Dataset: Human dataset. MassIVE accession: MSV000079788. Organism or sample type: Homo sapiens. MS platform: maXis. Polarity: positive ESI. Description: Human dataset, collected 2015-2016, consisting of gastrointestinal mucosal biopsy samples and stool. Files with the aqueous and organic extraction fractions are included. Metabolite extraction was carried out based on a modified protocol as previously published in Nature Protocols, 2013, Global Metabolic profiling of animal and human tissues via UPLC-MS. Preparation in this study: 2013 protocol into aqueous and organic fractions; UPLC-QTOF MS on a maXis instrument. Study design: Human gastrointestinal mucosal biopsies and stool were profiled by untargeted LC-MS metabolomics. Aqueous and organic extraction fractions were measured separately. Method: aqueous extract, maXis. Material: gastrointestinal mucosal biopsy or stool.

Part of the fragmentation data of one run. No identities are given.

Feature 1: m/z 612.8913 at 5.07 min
+++ (15–50 %) | 120.084 124.083 129.106 134.095 136.076 155.105 177.116 213.092
++++ (> 50 %) | 133.088 144.079

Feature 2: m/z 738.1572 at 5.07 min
+++ (15–50 %) | 120.083 159.092 213.089
++++ (> 50 %) | 129.105 136.076 166.064 201.128 226.160 237.139 371.186

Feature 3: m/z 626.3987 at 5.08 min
++ (4–15 %) | 134.091
+++ (15–50 %) | 102.071 124.085 129.106 146.099 155.105 177.119 624.056
++++ (> 50 %) | 133.090 623.050

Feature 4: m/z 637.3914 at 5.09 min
++ (4–15 %) | 124.085 175.102
+++ (15–50 %) | 129.105 144.083 155.105 159.094 166.096 221.145
++++ (> 50 %) | 133.091 177.119

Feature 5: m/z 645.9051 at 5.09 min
+++ (15–50 %) | 120.086 129.108 136.079 166.096 188.112 210.126 221.145
++++ (> 50 %) | 133.090 144.083 177.119

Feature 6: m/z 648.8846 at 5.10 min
++ (4–15 %) | 129.107 144.080 146.100 155.101 166.094 188.113 221.146
+++ (15–50 %) | 133.091 177.117
++++ (> 50 %) | 648.885

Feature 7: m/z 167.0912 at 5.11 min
++ (4–15 %) | 115.058 128.070 129.069 141.071 150.048 154.072 167.089
+++ (15–50 %) | 153.069
++++ (> 50 %) | 152.066 165.074

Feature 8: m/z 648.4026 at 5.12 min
+++ (15–50 %) | 102.070 110.075 120.084 124.085 134.097 144.081 146.099 155.104 177.119
++++ (> 50 %) | 133.091

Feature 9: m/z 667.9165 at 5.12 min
+++ (15–50 %) | 129.106 166.094 188.109 210.122 221.148 232.138 622.052
++++ (> 50 %) | 133.090 144.082 177.118

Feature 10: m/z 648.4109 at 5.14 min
++ (4–15 %) | 134.092 146.100 201.127
+++ (15–50 %) | 102.072 124.085 129.104 155.102 221.146
++++ (> 50 %) | 133.090 177.117

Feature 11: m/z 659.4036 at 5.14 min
++ (4–15 %) | 102.069 129.107 134.096 188.108 221.146 222.149
+++ (15–50 %) | 144.082 166.096 177.117
++++ (> 50 %) | 133.090

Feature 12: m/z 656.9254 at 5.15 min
+++ (15–50 %) | 110.076 124.084 129.106 146.096 155.104 166.096 221.150
++++ (> 50 %) | 133.089 144.082 177.118

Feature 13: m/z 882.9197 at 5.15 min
+++ (15–50 %) | 129.106 231.070 473.205 573.240 643.274 756.364 811.332
++++ (> 50 %) | 388.111 501.198 572.237

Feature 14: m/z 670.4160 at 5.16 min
++ (4–15 %) | 110.074 124.084 134.092 144.080 146.096
+++ (15–50 %) | 102.070 129.105 155.102
++++ (> 50 %) | 133.089 177.116

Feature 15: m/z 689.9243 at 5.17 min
++ (4–15 %) | 129.105 201.128 309.201
+++ (15–50 %) | 166.093 188.108 210.124 221.143
++++ (> 50 %) | 133.089 144.080 177.115

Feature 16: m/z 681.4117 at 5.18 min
++ (4–15 %) | 124.084 155.104
+++ (15–50 %) | 102.069 129.104 144.080 188.109 221.145
++++ (> 50 %) | 133.089 166.094 177.116

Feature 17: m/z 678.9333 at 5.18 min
+++ (15–50 %) | 102.070 124.083 129.105 144.080 155.103 166.093 188.106 221.143
++++ (> 50 %) | 133.089 177.116

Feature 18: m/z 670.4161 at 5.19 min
++ (4–15 %) | 120.083 136.075 175.098
+++ (15–50 %) | 102.069 124.084 129.105 144.081 146.095 177.116
++++ (> 50 %) | 133.089

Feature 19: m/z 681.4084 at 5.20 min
+++ (15–50 %) | 110.072 124.083 166.093 221.142 232.140 296.132 312.162
++++ (> 50 %) | 133.088 144.079 177.116

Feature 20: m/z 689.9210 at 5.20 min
+++ (15–50 %) | 102.071 124.083 129.105 134.090 144.080 146.098 166.093 188.106
++++ (> 50 %) | 133.089 177.115

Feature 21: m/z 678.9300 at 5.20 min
+++ (15–50 %) | 102.070 124.084 129.103 144.080 178.118 188.111 221.144 240.140
++++ (> 50 %) | 133.088 177.116

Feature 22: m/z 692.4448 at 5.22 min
++ (4–15 %) | 120.087 131.077
+++ (15–50 %) | 102.071 124.087 129.108 144.083 146.100 155.106
++++ (> 50 %) | 133.093 177.120

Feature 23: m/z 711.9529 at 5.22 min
+++ (15–50 %) | 129.108 136.080 187.152 188.112 221.149 260.119
++++ (> 50 %) | 133.091 144.083 166.097 177.120

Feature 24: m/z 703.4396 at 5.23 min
+++ (15–50 %) | 110.077 120.086 149.081 177.120 187.152 215.149
++++ (> 50 %) | 129.108 133.092 136.081 260.118

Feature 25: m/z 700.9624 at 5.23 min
+++ (15–50 %) | 110.075 120.085 136.082 144.084 149.082 187.152
++++ (> 50 %) | 129.108 133.092 177.120 260.118

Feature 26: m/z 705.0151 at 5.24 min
+++ (15–50 %) | 104.059 110.078 136.084 149.083 186.136 187.156 215.153 373.211
++++ (> 50 %) | 129.110 260.123

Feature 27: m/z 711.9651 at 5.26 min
+++ (15–50 %) | 110.078 120.088 133.094 136.084 187.156 215.152 240.114 258.124 260.123
++++ (> 50 %) | 129.110

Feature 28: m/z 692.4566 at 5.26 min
+++ (15–50 %) | 102.073 110.080 120.086 131.079 166.099 201.134 221.148
++++ (> 50 %) | 129.110 133.094 177.123

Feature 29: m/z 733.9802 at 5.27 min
+++ (15–50 %) | 120.089 129.112 136.085 188.115 221.151 232.142
++++ (> 50 %) | 133.095 144.087 166.100 177.124

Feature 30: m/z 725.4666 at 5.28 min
+++ (15–50 %) | 102.074 120.087 129.111 136.085 166.101 188.115 221.153
++++ (> 50 %) | 133.094 144.086 177.123

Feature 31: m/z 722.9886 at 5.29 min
+++ (15–50 %) | 104.062 120.089 136.084 144.085 155.110 187.153 260.122
++++ (> 50 %) | 129.110 133.094 177.124

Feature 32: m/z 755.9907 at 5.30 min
++ (4–15 %) | 120.088 134.098
+++ (15–50 %) | 129.111 144.085 166.100 188.114 210.126 221.150
++++ (> 50 %) | 133.093 177.122

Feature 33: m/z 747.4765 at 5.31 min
+++ (15–50 %) | 102.071 120.089 129.109 136.085 144.085 188.115 221.148
++++ (> 50 %) | 133.094 166.100 177.123

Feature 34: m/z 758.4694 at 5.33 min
++ (4–15 %) | 120.087 146.099 155.105 166.098
+++ (15–50 %) | 102.071 124.085 133.092 144.084 177.119
++++ (> 50 %) | 758.462

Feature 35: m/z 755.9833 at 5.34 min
+++ (15–50 %) | 120.086 124.085 129.109 136.081 144.084 155.104 166.096 221.150
++++ (> 50 %) | 133.092 177.120

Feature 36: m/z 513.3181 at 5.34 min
++ (4–15 %) | 166.097 349.201 393.230
+++ (15–50 %) | 102.072 124.086 144.084 146.101 221.148
++++ (> 50 %) | 133.092 177.121

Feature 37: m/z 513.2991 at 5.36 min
++ (4–15 %) | 393.207 437.235
+++ (15–50 %) | 102.067 124.080 144.076 146.092 166.088 481.258
++++ (> 50 %) | 133.086 177.112

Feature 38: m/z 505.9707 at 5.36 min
++ (4–15 %) | 134.091 159.096 166.090 218.106
+++ (15–50 %) | 120.080 124.081 146.094
++++ (> 50 %) | 102.067 133.085 177.112

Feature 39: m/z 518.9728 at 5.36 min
++ (4–15 %) | 131.065 146.093 166.091 437.235
+++ (15–50 %) | 102.068 124.081 144.078 155.100 177.112
++++ (> 50 %) | 133.085

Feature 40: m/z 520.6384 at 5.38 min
++ (4–15 %) | 111.069 117.089 146.091 221.134
+++ (15–50 %) | 102.065 124.079 144.074 155.097 177.108
++++ (> 50 %) | 133.084

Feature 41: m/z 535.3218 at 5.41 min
++ (4–15 %) | 144.077 152.062 155.098 166.091 221.139
+++ (15–50 %) | 102.068 124.082 146.095
++++ (> 50 %) | 133.087 177.113

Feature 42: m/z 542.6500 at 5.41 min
++ (4–15 %) | 155.100 168.107
+++ (15–50 %) | 102.068 124.081 144.076 146.093 166.091 221.138
++++ (> 50 %) | 133.086 177.113

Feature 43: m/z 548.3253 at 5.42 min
++ (4–15 %) | 124.082 155.096 188.103 221.139
+++ (15–50 %) | 102.067 144.077 146.092 166.090 177.113
++++ (> 50 %) | 133.087

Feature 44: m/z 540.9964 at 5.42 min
++ (4–15 %) | 155.099
+++ (15–50 %) | 102.067 124.081 144.078 146.095 221.138 393.216 525.286
++++ (> 50 %) | 133.087 177.113

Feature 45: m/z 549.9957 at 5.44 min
++ (4–15 %) | 144.077 166.091 178.117 221.138
+++ (15–50 %) | 102.068 124.082 146.094 155.102
++++ (> 50 %) | 133.087 177.114

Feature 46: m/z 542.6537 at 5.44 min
+++ (15–50 %) | 102.069 124.081 146.095 166.091 168.106 221.140 540.960
++++ (> 50 %) | 133.088 144.078 177.113

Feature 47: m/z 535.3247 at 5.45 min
++ (4–15 %) | 111.069 166.088
+++ (15–50 %) | 102.068 124.079 144.077 146.093 155.101 177.112 221.139
++++ (> 50 %) | 133.087

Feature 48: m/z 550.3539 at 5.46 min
++ (4–15 %) | 115.077 134.094 221.146
+++ (15–50 %) | 124.086 144.082 146.099 155.104
++++ (> 50 %) | 102.071 133.091 177.118

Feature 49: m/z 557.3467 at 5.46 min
+++ (15–50 %) | 102.072 131.074 134.096 144.083 146.098 166.093 221.145
++++ (> 50 %) | 124.086 133.091 177.119

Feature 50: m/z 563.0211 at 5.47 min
++ (4–15 %) | 117.096 131.073 144.082 146.098 155.105
+++ (15–50 %) | 102.072 124.086 221.147
++++ (> 50 %) | 133.091 177.118

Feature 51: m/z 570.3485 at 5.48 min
+++ (15–50 %) | 102.071 124.085 144.082 146.099 166.097 178.124 221.146 481.281
++++ (> 50 %) | 133.090 177.119

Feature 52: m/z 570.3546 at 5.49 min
+++ (15–50 %) | 102.068 124.084 144.080 146.096 166.093 188.105 221.142 481.276
++++ (> 50 %) | 133.088 177.115

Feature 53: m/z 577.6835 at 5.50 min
++ (4–15 %) | 188.105 221.143
+++ (15–50 %) | 102.068 124.082 144.080 146.096 155.099 166.092
++++ (> 50 %) | 133.088 177.114

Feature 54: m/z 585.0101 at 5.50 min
++ (4–15 %) | 131.069 437.239
+++ (15–50 %) | 102.069 124.082 144.079 146.097 166.093 221.141
++++ (> 50 %) | 133.088 177.115

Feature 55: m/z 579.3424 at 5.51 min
++ (4–15 %) | 144.075 146.092 166.089 178.118 221.136
+++ (15–50 %) | 124.079 155.098 177.110
++++ (> 50 %) | 102.066 133.084

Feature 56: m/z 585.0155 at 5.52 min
++ (4–15 %) | 437.229
+++ (15–50 %) | 102.067 124.080 144.075 146.093 155.098 166.088 221.137
++++ (> 50 %) | 133.084 177.111

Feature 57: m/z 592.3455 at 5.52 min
+++ (15–50 %) | 102.067 124.080 146.093 155.096 166.089 174.070 188.104
++++ (> 50 %) | 133.085 144.077 177.110

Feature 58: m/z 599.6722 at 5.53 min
+++ (15–50 %) | 102.067 124.079 146.092 155.097 188.101 221.138
++++ (> 50 %) | 133.085 144.075 166.088 177.111

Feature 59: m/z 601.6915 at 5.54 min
++ (4–15 %) | 155.104
+++ (15–50 %) | 102.069 124.082 144.079 146.097 166.092 168.109 221.140
++++ (> 50 %) | 133.088 177.114

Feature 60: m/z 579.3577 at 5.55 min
+++ (15–50 %) | 124.084 136.075 144.080 146.097 155.102 166.091 177.115 221.138
++++ (> 50 %) | 102.070 133.088

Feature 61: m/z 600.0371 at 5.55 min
++ (4–15 %) | 129.103
+++ (15–50 %) | 102.069 124.083 144.079 146.095 166.092 188.105 221.143
++++ (> 50 %) | 133.088 177.115

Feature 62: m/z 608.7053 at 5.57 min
++ (4–15 %) | 129.105 134.093
+++ (15–50 %) | 102.069 124.083 144.079 146.097 155.101 221.141
++++ (> 50 %) | 133.088 177.115

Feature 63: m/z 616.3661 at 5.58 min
+++ (15–50 %) | 102.069 120.083 124.083 146.096 155.104 166.093 245.131
++++ (> 50 %) | 133.088 144.080 177.115

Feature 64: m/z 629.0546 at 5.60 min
+++ (15–50 %) | 102.070 144.080 146.098 155.105 166.096 188.108 221.147
++++ (> 50 %) | 124.081 133.091 177.118

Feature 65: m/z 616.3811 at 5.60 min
+++ (15–50 %) | 102.070 110.074 124.084 144.081 188.108 221.146 245.133
++++ (> 50 %) | 120.084 133.092 177.118

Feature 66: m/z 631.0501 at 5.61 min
+++ (15–50 %) | 102.071 129.105 144.081 146.100 166.095 188.106 221.144 613.354
++++ (> 50 %) | 133.090 177.118

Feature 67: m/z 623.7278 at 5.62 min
+ (≤ 4 %) | 331.964 393.983 413.989 415.985 456.002 476.008
++ (4–15 %) | 478.003 558.033
+++ (15–50 %) | 540.022
++++ (> 50 %) | 622.047

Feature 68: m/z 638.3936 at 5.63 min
+++ (15–50 %) | 102.070 120.083 124.085 144.082 146.097 155.101 221.146 283.188
++++ (> 50 %) | 133.090 177.117

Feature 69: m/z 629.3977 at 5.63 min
+++ (15–50 %) | 110.074 122.068 129.106 146.097 210.122 243.129
++++ (> 50 %) | 120.083 133.089 144.081 177.117

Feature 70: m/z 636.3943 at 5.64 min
+++ (15–50 %) | 102.069 113.064 117.095 124.084 131.071 144.082 146.098 166.096
++++ (> 50 %) | 133.090 177.118

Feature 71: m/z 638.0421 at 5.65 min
+++ (15–50 %) | 110.070 129.102 131.068 136.074 144.076 146.095 155.095
++++ (> 50 %) | 102.067 133.084 177.109

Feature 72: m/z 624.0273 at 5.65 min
+ (≤ 4 %) | 393.966 413.973 415.967 455.982 624.025
++ (4–15 %) | 475.987 477.983 540.000 558.010
++++ (> 50 %) | 622.022

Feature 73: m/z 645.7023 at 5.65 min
+++ (15–50 %) | 152.055 155.098 166.087 168.107 177.110 212.139 643.997
++++ (> 50 %) | 120.080 124.078 133.084

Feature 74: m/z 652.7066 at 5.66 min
+++ (15–50 %) | 102.065 110.070 120.079 124.079 144.074 146.090 166.086 188.105
++++ (> 50 %) | 133.084 177.111

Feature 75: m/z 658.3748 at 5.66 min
+++ (15–50 %) | 102.064 120.079 124.080 129.099 159.089 166.089 183.146 259.092
++++ (> 50 %) | 133.084 177.110

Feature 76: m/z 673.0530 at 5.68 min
+++ (15–50 %) | 110.069 130.103 144.076 152.054 166.090 167.080
++++ (> 50 %) | 129.101 133.084 177.107 221.137

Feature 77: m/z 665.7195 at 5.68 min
+++ (15–50 %) | 124.079 144.077 146.092 166.088 188.104
++++ (> 50 %) | 120.080 129.101 133.084 177.110 622.024

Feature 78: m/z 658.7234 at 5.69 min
+++ (15–50 %) | 102.068 166.089 171.110 177.109 187.108 259.090
++++ (> 50 %) | 129.102 133.085 136.073 213.086

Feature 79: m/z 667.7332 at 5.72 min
+++ (15–50 %) | 102.064 120.079 129.102 133.086 157.092 198.080 244.167 267.173 623.019
++++ (> 50 %) | 622.024

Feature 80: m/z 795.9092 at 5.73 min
+++ (15–50 %) | 120.080 136.073 159.077 169.097 185.164 198.125 231.098 283.137
++++ (> 50 %) | 110.070 129.102

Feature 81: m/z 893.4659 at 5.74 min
+++ (15–50 %) | 120.082 159.089 187.105 187.141 240.129
++++ (> 50 %) | 129.102 136.074 199.179 227.174 326.242

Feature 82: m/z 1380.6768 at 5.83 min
+++ (15–50 %) | 130.052 204.086 342.129 542.239 658.380 789.425 1051.982 1376.172
++++ (> 50 %) | 147.076 260.160

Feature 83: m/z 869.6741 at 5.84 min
+++ (15–50 %) | 173.130 185.093
++++ (> 50 %) | 120.080 129.102 136.075 159.092 201.122 213.088 226.119 227.106

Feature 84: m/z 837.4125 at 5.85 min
+++ (15–50 %) | 110.072 141.098 159.089 165.099 183.113 226.155 227.102
++++ (> 50 %) | 120.080 129.102 136.076

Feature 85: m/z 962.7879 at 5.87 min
+++ (15–50 %) | 110.070 120.080 129.103 136.074 185.090 242.113 243.131 341.183 627.305
++++ (> 50 %) | 374.165

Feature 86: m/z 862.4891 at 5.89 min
+++ (15–50 %) | 104.052 110.071 130.105 136.074 159.093 183.115 186.125 211.148
++++ (> 50 %) | 120.081 129.102

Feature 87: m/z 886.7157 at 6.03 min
+++ (15–50 %) | 159.092 185.091 212.101 284.125 326.243
++++ (> 50 %) | 120.081 129.102 136.076 199.181 227.175

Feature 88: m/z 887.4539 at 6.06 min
+++ (15–50 %) | 110.068 199.143 226.152 284.127
++++ (> 50 %) | 120.079 129.099 136.073 199.176 227.172 326.238

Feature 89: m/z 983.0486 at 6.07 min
+++ (15–50 %) | 137.075 155.078 167.077 169.129 258.134 594.275
++++ (> 50 %) | 120.080 129.101 136.075 159.088

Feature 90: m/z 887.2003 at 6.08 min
+++ (15–50 %) | 136.074 159.089 185.090 226.150 326.236 750.333
++++ (> 50 %) | 120.078 129.100 199.175 227.172

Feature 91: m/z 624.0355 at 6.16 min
+ (≤ 4 %) | 331.955 393.970 413.979 455.989 624.033
++ (4–15 %) | 475.994 477.988 540.006 558.015
++++ (> 50 %) | 622.029

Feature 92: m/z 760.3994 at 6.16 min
+++ (15–50 %) | 159.090 160.091 185.091 201.126 217.083 240.138
++++ (> 50 %) | 110.071 120.080 129.103 136.076

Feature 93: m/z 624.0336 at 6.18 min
+ (≤ 4 %) | 331.955 393.970 413.976 455.988 475.994 624.033
++ (4–15 %) | 477.989 540.007 558.016
++++ (> 50 %) | 622.029

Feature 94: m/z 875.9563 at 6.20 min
+++ (15–50 %) | 110.070 143.119 155.082 159.092 213.087 227.169 229.118
++++ (> 50 %) | 120.080 129.103 136.076

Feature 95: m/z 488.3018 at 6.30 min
++ (4–15 %) | 141.965 181.126 214.924 244.773 287.150 319.132 323.225
+++ (15–50 %) | 413.263 470.286
++++ (> 50 %) | 488.303

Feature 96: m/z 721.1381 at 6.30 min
+++ (15–50 %) | 137.081 141.102 169.099 171.112 215.144 233.133 270.151
++++ (> 50 %) | 120.082 129.103 298.144

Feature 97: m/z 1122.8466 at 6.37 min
+++ (15–50 %) | 110.071 129.103 153.102 199.072 201.109 213.087 229.101 341.149
++++ (> 50 %) | 120.081 376.168

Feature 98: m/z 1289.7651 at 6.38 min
+++ (15–50 %) | 120.083 136.076 159.094 228.136 228.172 231.169 233.169 244.093 261.166
++++ (> 50 %) | 129.101

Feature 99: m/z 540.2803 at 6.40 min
++ (4–15 %) | 84.110 156.087 184.168 217.162 233.061 308.092
+++ (15–50 %) | 162.026 179.052 234.197
++++ (> 50 %) | 233.193

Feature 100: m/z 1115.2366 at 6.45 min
+++ (15–50 %) | 120.078 136.076 171.111 204.085 212.104 215.136 226.148 237.128 329.134
++++ (> 50 %) | 129.100
